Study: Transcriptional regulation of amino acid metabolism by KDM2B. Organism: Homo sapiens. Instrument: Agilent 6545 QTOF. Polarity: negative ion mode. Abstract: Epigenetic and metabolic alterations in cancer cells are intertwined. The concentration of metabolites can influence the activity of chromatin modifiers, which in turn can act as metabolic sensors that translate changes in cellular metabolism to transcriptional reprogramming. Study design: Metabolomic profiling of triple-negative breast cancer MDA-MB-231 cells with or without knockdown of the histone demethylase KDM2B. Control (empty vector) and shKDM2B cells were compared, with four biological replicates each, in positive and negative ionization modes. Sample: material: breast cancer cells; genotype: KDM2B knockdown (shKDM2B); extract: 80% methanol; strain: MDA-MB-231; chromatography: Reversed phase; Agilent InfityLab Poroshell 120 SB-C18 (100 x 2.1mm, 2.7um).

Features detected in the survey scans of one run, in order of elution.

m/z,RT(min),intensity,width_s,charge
545.168,2.85,3.6e4,6,1
259.893,2.86,3.7e4,8,1
201.123,2.87,3.5e5,4,-
190.928,2.87,2.7e5,74,-
328.117,2.87,1.8e5,9,1
202.108,2.87,1.2e5,17,-
180.899,2.87,8.6e4,73,-
219.077,2.88,2.2e5,5,1
392.113,2.88,4.3e4,4,1
136.908,2.88,4.0e4,74,-
129.055,2.90,1.2e5,38,-
356.069,2.90,6.6e4,4,-
322.054,2.91,7.9e4,4,1
144.065,2.92,3.0e5,5,-
322.864,2.92,7.2e4,5,1
286.888,2.93,6.1e4,6,-
288.884,2.94,3.8e4,6,-
174.044,2.95,7.2e4,10,-
247.039,2.96,1.6e5,5,-
165.020,2.96,7.4e4,4,-
335.061,2.97,3.1e5,4,1
325.032,2.97,1.4e5,4,1
298.070,2.97,6.4e4,4,-
411.995,2.97,3.7e4,4,-
343.089,2.98,1.6e5,4,1
313.079,2.98,1.6e5,4,1
365.050,2.98,1.6e5,4,1
302.066,2.98,1.4e5,4,-
571.131,2.98,1.3e5,4,1
330.069,2.98,7.8e4,4,-
413.003,2.98,4.8e4,4,-
557.137,2.98,4.6e4,4,1
709.326,2.98,4.6e4,4,2
397.032,2.98,3.7e4,4,-
129.018,2.99,2.8e5,6,-
550.165,2.99,5.5e4,3,1
586.141,2.99,5.2e4,3,1
447.119,2.99,4.7e4,4,-
318.061,3.00,2.7e5,4,1
328.090,3.00,1.5e5,3,1
360.072,3.01,1.9e5,4,1
193.015,3.01,5.1e4,56,-
350.072,3.01,4.5e4,4,-
194.035,3.02,9.8e4,52,-
335.068,3.03,1.6e5,4,-
664.119,3.03,1.3e5,5,1
376.067,3.03,4.0e4,5,-
306.076,3.03,3.9e4,8,-
187.108,3.04,1.2e5,4,-
249.055,3.04,1.1e5,5,-
352.875,3.06,1.1e5,6,1
316.898,3.06,8.6e4,6,1
245.114,3.06,6.1e4,5,1
160.060,3.06,6.0e4,3,-
249.992,3.06,5.2e4,5,-
224.023,3.06,4.8e4,5,-
114.055,3.07,1.9e5,5,-
260.021,3.07,6.5e4,5,1
98.948,3.07,5.5e4,15,-
356.869,3.07,3.7e4,5,-
228.010,3.07,3.6e4,5,-
579.028,3.10,2.5e5,86,-
294.110,3.10,1.0e5,4,1
174.044,3.10,6.7e4,6,-
235.926,3.11,2.0e5,74,-
146.937,3.11,1.4e5,42,-
360.087,3.12,8.2e4,4,1
237.101,3.13,6.1e4,4,-
251.104,3.14,1.9e5,4,1
486.269,3.14,8.0e4,4,1
222.043,3.15,4.5e4,5,-
363.134,3.16,7.8e4,4,1
174.008,3.16,6.9e4,2,-
316.531,3.16,4.8e4,5,2
165.020,3.17,9.3e4,5,-
460.205,3.17,4.6e4,4,1
218.049,3.18,4.2e4,6,-
127.039,3.20,4.0e4,6,-
332.147,3.20,3.6e4,5,1
221.851,3.21,1.2e5,70,-
157.862,3.21,3.6e4,72,-
231.044,3.21,3.6e4,4,-
142.050,3.22,2.1e5,5,-
467.091,3.22,1.4e5,4,1
610.114,3.22,3.7e4,5,1
580.031,3.23,5.0e4,81,-
326.136,3.23,4.9e4,23,-
308.126,3.24,3.3e5,4,1
328.046,3.24,1.7e5,4,1
130.050,3.26,1.2e5,8,-
202.071,3.26,9.4e4,5,-
497.103,3.26,3.5e5,5,1
452.167,3.26,4.1e4,4,1
147.010,3.29,1.3e5,12,-
406.173,3.31,8.6e4,3,1
360.142,3.31,4.8e4,3,1
220.082,3.32,3.7e4,4,-
216.087,3.34,2.0e5,4,-
281.115,3.34,7.8e4,4,1
251.104,3.35,2.8e5,4,1
